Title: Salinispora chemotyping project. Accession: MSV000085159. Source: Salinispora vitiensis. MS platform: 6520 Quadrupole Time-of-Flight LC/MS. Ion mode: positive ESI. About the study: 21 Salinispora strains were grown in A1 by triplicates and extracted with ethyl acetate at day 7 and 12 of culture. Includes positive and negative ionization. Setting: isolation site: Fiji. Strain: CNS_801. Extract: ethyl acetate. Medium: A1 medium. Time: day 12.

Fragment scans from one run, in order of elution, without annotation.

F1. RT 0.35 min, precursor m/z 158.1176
strong (>30%): 158.1150 114.0903
medium (5-30%): 114.2358

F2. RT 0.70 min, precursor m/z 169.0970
strong (>30%): 169.0977
medium (5-30%): 141.1003
weak (<5%): 141.1527 141.1321

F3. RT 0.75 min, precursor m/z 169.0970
strong (>30%): 169.0978

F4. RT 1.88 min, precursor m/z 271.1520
strong (>30%): 195.0993 165.0873 163.0716
medium (5-30%): 239.1228 230.1240
weak (<5%): 264.8953 239.1612 166.0907 165.1270 163.1219

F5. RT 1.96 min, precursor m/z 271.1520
strong (>30%): 165.0900 111.0636
medium (5-30%): 136.0609

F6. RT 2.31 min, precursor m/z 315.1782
strong (>30%): 239.1251 163.0726
medium (5-30%): 240.1143 209.1184 207.0973 177.0858

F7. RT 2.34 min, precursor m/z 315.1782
strong (>30%): 239.1257 163.0727
medium (5-30%): 285.1702 283.1458 209.1140 207.0976 177.0850
weak (<5%): 297.1146 163.1219

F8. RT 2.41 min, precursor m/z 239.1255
strong (>30%): 163.0735
medium (5-30%): 209.1141 177.0884 164.0745 163.0393

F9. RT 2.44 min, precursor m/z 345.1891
strong (>30%): 207.0981 177.0852
medium (5-30%): 285.1724 283.1463 269.1314 268.9258 253.1445 239.1385 239.1231 163.7937 163.0910 163.0724
weak (<5%): 270.0789 207.8204 206.1422

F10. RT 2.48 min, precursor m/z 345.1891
strong (>30%): 283.1506 269.1381 239.1272 207.0976 177.0896 163.0733
medium (5-30%): 285.1673 237.9892
weak (<5%): 177.1223

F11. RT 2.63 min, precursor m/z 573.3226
strong (>30%): 208.0990 207.0951 177.0862 164.0755 151.0736
medium (5-30%): 563.3491 281.7372 269.1400 253.1372 205.8166 195.1114 178.0943 177.1481 164.1234
weak (<5%): 207.1513 206.9109 165.2039 128.8529

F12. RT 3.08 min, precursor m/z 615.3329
strong (>30%): 615.3323 585.3213
medium (5-30%): 611.6420 586.3181 585.5069 583.8380 583.2959 577.6524 553.2836 445.2172 359.2079 313.7816 283.1582 225.1075
weak (<5%): 613.5791 585.4563 585.4058 584.9255

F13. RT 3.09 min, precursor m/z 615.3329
strong (>30%): 283.1542 163.0763
medium (5-30%): 553.2855 522.2701 359.1974 315.1529 285.1716 269.1030 231.1151 225.1147 208.1038 163.1047
weak (<5%): 602.3694 329.3758 207.2518

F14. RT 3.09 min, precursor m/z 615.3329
strong (>30%): 207.0996 165.0873 163.0739
medium (5-30%): 271.1514 226.1074 208.0187 193.1030 193.0805 177.0849 163.1219
weak (<5%): 471.5123 271.1991 165.1266

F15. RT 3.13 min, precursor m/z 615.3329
strong (>30%): 283.1512 207.0965 177.0861 163.0738
medium (5-30%): 615.3297 521.2679 359.1977 330.1911 271.2533 269.1516 253.1487 240.1311 225.1030
weak (<5%): 454.0640 372.4215 330.2289 283.2226 252.8313

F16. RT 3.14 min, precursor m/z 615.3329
strong (>30%): 239.1172 207.0966 177.0867
medium (5-30%): 399.7152 324.9330 286.7072 239.1443 207.0412 163.0680 163.0409
weak (<5%): 561.5913 491.3853 269.6996 177.1574

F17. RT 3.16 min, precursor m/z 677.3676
strong (>30%): 645.3318 359.2060 315.1762 313.1639 239.1265
medium (5-30%): 656.3441 615.3311 565.1841 523.2974 523.2619 316.1721 301.1538 283.1328 283.1101 240.0668 213.9828
weak (<5%): 510.5986 421.2606

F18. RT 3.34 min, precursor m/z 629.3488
strong (>30%): 629.3491 359.2027 315.1773 285.1596 283.1523 253.1304 163.0700
medium (5-30%): 598.2838 592.5447 580.2228 386.0685 359.2372 342.9203 320.3883 315.1222 253.1638 239.1254 208.0987

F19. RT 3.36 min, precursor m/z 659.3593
strong (>30%): 659.3596 627.3372 359.2032 207.0997
medium (5-30%): 629.3463 628.3366 628.1277 597.3260 552.4591 476.2323 360.1945 345.1864 284.1548 283.1524 177.0849
weak (<5%): 476.2632 358.7838 284.2065

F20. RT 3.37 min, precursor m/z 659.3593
strong (>30%): 597.3081 359.1988 283.1522 269.1385 239.1230 208.1019 207.0977 177.0885
medium (5-30%): 547.1851 491.2545 284.1494 283.8028 253.1333 239.1505 208.0874 199.9382 193.0819 177.8542

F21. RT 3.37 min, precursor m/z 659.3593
strong (>30%): 207.0976 177.0876
medium (5-30%): 283.1495 253.1392 239.1192 176.2197 163.0729
weak (<5%): 283.0873 206.1358

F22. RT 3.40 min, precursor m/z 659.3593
strong (>30%): 659.3549 597.3227 283.1544
medium (5-30%): 655.2837 628.2101 627.6477 627.5431 551.2753 521.2615 361.9400 360.2084 359.1924 359.1650 346.2134 346.1940 315.1655 207.0975
weak (<5%): 283.6913

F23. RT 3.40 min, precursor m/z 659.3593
strong (>30%): 359.2004 284.1458 283.1551 269.1250 239.1226 223.1224 207.0928
medium (5-30%): 659.3526 597.2975 551.2902 551.2656 475.2120 468.0279 431.6655 345.1825 315.1813 284.1807 223.1495

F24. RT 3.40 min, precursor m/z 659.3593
strong (>30%): 239.1239 207.0972 177.0883
medium (5-30%): 616.7722 177.1759 163.0685
weak (<5%): 239.1612 177.1157

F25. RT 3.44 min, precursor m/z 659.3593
strong (>30%): 253.1388 207.1001 177.0842 163.0741
medium (5-30%): 504.4613 493.2460 466.7190 283.1501 178.0849 177.0612
weak (<5%): 205.9010

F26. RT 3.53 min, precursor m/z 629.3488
strong (>30%): 315.1788 283.1514
medium (5-30%): 316.1783
weak (<5%): 313.7195

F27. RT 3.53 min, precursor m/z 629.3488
strong (>30%): 283.1501
medium (5-30%): 315.1752 284.1487 207.0983 207.0405 177.0913
weak (<5%): 283.2344

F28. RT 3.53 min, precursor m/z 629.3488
strong (>30%): 283.1476 207.0993 177.0895
medium (5-30%): 208.0996 208.0350 207.2462 178.1830
weak (<5%): 206.9399 177.2205 177.1532

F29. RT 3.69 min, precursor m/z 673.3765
strong (>30%): 673.3736 359.2052 283.1512
medium (5-30%): 360.2059 177.0866
weak (<5%): 359.1728 284.3012 283.2963 207.0972

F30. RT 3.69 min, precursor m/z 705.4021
strong (>30%): 673.3757
medium (5-30%): 674.3787 359.2069 283.1505
weak (<5%): 670.1193

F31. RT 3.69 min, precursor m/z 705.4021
strong (>30%): 359.2027 283.1494 207.0996
medium (5-30%): 673.3771 253.1415 207.1258 177.0886
weak (<5%): 598.2568 359.2507 330.1594 299.1874 208.0939

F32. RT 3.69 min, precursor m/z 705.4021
strong (>30%): 207.1010 177.0892
medium (5-30%): 284.1482 283.1471 254.1307
weak (<5%): 207.2334 206.9176

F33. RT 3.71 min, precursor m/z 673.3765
strong (>30%): 673.3770 359.2053
medium (5-30%): 360.2084 359.6671 329.1929 284.1342 283.1561
weak (<5%): 669.3503 669.1359 641.6248 207.7928

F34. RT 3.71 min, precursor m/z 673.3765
strong (>30%): 359.2029 283.1525 207.0982
medium (5-30%): 360.2064 329.1877 283.1992 207.0406 177.0882
weak (<5%): 281.7089

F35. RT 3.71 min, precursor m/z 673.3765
strong (>30%): 207.0984 177.0874
medium (5-30%): 284.1459 283.1491 253.1405 208.1001 193.1195 178.0830 177.0512
weak (<5%): 223.1297

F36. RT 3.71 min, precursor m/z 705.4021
strong (>30%): 673.3782
medium (5-30%): 674.3683 673.5836 359.2064 329.1803 283.1528 207.0972
weak (<5%): 674.5790 673.7696 281.3343 208.0909

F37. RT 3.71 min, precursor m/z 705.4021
strong (>30%): 359.2042 283.1532
medium (5-30%): 598.2056 360.6768 360.2067 359.1583 357.0071 283.8320 208.0990 207.0990
weak (<5%): 673.3821 281.7142 253.1418 207.1183

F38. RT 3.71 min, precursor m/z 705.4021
strong (>30%): 207.0994
medium (5-30%): 284.2239 283.1478 208.1039 177.0861
weak (<5%): 207.2126 207.1563

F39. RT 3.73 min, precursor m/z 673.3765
strong (>30%): 673.3757 359.2015 283.1497
medium (5-30%): 329.1939 284.1489
weak (<5%): 669.6975 666.5551 283.0666

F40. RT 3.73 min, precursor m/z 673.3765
strong (>30%): 283.1523
medium (5-30%): 359.2003 284.1451 283.2109 207.0983 177.0879
weak (<5%): 452.3887 359.4354 284.3305 283.8144

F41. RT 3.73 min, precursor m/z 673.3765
strong (>30%): 207.0983 177.0869
medium (5-30%): 329.1868 283.1752 283.1496
weak (<5%): 253.1357

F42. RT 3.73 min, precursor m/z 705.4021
strong (>30%): 673.3735
medium (5-30%): 674.3828 674.1781 673.9508 359.2039 284.1897 284.1566 283.1515 207.0901
weak (<5%): 677.9236 673.8246 673.7703 671.0184 669.6310 356.8324

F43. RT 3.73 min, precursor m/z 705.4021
strong (>30%): 359.2045 283.1534
medium (5-30%): 673.3724 669.8922 284.1547 207.0976
weak (<5%): 674.1227 673.4905 289.2450 283.2636

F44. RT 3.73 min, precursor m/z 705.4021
strong (>30%): 283.1538 207.0990 177.0881
medium (5-30%): 237.1105 208.0953
weak (<5%): 207.2583 207.1561

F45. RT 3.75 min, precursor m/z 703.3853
strong (>30%): 703.3857 359.2012
medium (5-30%): 673.4001 673.3738 629.3654 357.3537 283.1509 207.1212 207.0993 177.0838
weak (<5%): 700.0341 698.8011 698.5371 669.9553 629.4710 360.8225 177.1029

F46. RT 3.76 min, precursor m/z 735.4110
strong (>30%): 703.3831
medium (5-30%): 704.3878 699.8869 674.3547 673.3759 360.2087 359.2024 283.1470
weak (<5%): 704.7836 704.2098 704.0546 703.5917 703.3248 670.8021

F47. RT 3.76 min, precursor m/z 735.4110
strong (>30%): 703.3936 359.2039 283.1515 283.1228
medium (5-30%): 704.8882 673.3641 472.2908 360.2056 329.2011 284.1588 283.7968 283.2168 282.8304 207.0910 181.8051
weak (<5%): 673.5917 329.2563 208.8928

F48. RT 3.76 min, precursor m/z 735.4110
strong (>30%): 207.1006 177.0899
medium (5-30%): 329.1864 283.1572 253.1358 223.1183 177.1340 177.0486
weak (<5%): 493.9185 207.2543

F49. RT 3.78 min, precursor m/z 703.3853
strong (>30%): 703.3826 359.2041
medium (5-30%): 389.2130 360.2047 283.1482
weak (<5%): 673.3821 471.2799 360.7824 357.2090

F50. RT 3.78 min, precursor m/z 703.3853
strong (>30%): 359.2011 283.1494 207.0971
medium (5-30%): 329.1938 313.1526 283.3456 221.1085
weak (<5%): 554.6942 360.0652 359.7455 359.2702 207.1324

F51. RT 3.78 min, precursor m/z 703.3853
strong (>30%): 207.0987 177.0869
medium (5-30%): 330.1972 283.1886 283.1506 253.1353 207.1302

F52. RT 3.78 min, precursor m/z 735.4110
strong (>30%): 704.3950 703.3784 673.3741 359.2047 283.1570 207.0979
medium (5-30%): 735.4105 708.2150 705.0281 704.3116 699.8685 674.3646 673.4723 615.1201 445.3340 329.1863 283.0874
weak (<5%): 704.7697

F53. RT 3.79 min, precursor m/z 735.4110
strong (>30%): 703.3879 359.1971 329.1866 283.1476 208.1061 177.0887
medium (5-30%): 730.4938 703.4453 678.7836 674.2674 361.2114 359.2573 284.8647 283.3351 283.1643 207.0966
weak (<5%): 456.9380 389.2097

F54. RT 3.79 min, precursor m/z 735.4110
strong (>30%): 207.1008
medium (5-30%): 283.1514 253.1378 207.1412 177.0879

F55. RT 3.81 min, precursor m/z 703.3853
strong (>30%): 283.1532
medium (5-30%): 359.2031 313.1692 284.1551 207.1009
weak (<5%): 283.7617

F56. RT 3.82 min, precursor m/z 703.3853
strong (>30%): 208.0937 207.0973 193.1141 177.0862
medium (5-30%): 432.3526 329.1875 284.1887 284.1599 206.1159
weak (<5%): 518.3649 207.1566

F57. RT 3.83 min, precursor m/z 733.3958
strong (>30%): 733.3953 359.2061 283.1454
medium (5-30%): 674.5295 627.3185 360.3808 360.1754 313.1667 283.1992
weak (<5%): 692.9539 683.2421 605.7090 463.7169 177.0929 112.9304

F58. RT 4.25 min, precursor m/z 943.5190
strong (>30%): 597.3196
medium (5-30%): 912.4762 911.4827 629.3463 598.3243 597.6168 554.2921 553.2956 521.2844 359.1984 283.1584 283.1461
weak (<5%): 912.6777 670.4152 630.3636 597.4305

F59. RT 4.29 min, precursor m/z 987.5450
strong (>30%): 283.1502 207.0990
medium (5-30%): 598.3101 597.3196 360.2033 359.2080 330.1933 313.1548 284.1452 253.1415 251.9744 237.1097 235.7352 208.1893 207.2114 207.1362 177.0841
weak (<5%): 178.0815

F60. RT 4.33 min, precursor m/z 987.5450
strong (>30%): 987.5425 597.3202
medium (5-30%): 673.3699 673.3284 598.3301 598.2152 597.7548 359.2050 283.1505 207.0965
weak (<5%): 939.5458 917.2495 638.6271 597.4901 448.3063 120.0731

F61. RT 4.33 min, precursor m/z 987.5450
strong (>30%): 597.3232 283.1536
medium (5-30%): 772.9507 673.3829 673.3568 598.5295 598.3246 359.1979
weak (<5%): 638.2347 598.8066 598.3665 442.2413

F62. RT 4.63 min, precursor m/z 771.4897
strong (>30%): 771.4906 124.0768 121.0602
weak (<5%): 766.8398 726.4999 673.2080 555.0876 351.2864 312.3364 260.7715 229.7471 224.8447 175.9045 168.8420 124.1128 121.1393 121.1125 121.0947

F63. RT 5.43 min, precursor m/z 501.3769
strong (>30%): 501.3799
medium (5-30%): 498.3458 469.3466 393.2997 283.1507 193.1167
weak (<5%): 498.0801 471.0741 470.9654 470.3184 469.5645 466.4333 390.8817 315.1821 297.1061 281.9321 238.1704 163.0687

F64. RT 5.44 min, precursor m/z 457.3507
strong (>30%): 457.3446
medium (5-30%): 455.4670

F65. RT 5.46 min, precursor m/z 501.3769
strong (>30%): 177.0897 163.0723
medium (5-30%): 501.3742 363.2857 225.1420 209.1129
weak (<5%): 208.0942

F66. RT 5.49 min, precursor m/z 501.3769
strong (>30%): 501.3742 469.3491 393.2977
medium (5-30%): 470.3488 469.4058 466.4600 394.2956 364.3404 363.2787 315.1768 240.1304
weak (<5%): 470.6718 394.1312

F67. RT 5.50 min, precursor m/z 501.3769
strong (>30%): 177.0894 163.0733
medium (5-30%): 501.3739 363.2851 308.1882 253.1301 209.1146 179.2107 164.0841 164.0723
weak (<5%): 208.1893 179.1033 177.1950 177.1528 163.1109 157.0465

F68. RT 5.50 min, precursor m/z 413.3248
strong (>30%): 413.3232
weak (<5%): 411.6947 411.4907 411.4518 381.3120 381.2920 345.1654 227.8260

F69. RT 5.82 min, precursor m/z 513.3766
strong (>30%): 207.0988 177.0853
medium (5-30%): 483.3584 454.7782 438.3249 438.0146 437.3211 329.1935 253.1362
weak (<5%): 438.1530 438.1111 437.4030 434.7703 205.8462 176.1727

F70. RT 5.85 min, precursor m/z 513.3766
strong (>30%): 437.3211 283.1522 207.0968 177.0887
medium (5-30%): 331.3807 269.7710 253.1378 207.1265 150.0757
weak (<5%): 510.0687 424.2297 365.3374 253.1633 219.1908 177.1614 177.1250

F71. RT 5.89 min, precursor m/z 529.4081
strong (>30%): 529.4015 497.3847 421.3258 283.1478 239.1259 163.0689
medium (5-30%): 526.8925 498.0449 467.3732 423.4008 422.3420 418.9997 391.3103 284.1369 240.1309 209.1140 207.0991 177.0833

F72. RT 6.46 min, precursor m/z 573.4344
strong (>30%): 283.1522 207.0998
medium (5-30%): 541.4013 466.3531 465.3570 330.1971 329.7548 329.1850 300.9851 283.2518 283.0472 253.1360 207.1454 205.8927 177.2269 177.0896
weak (<5%): 284.1589 283.2754
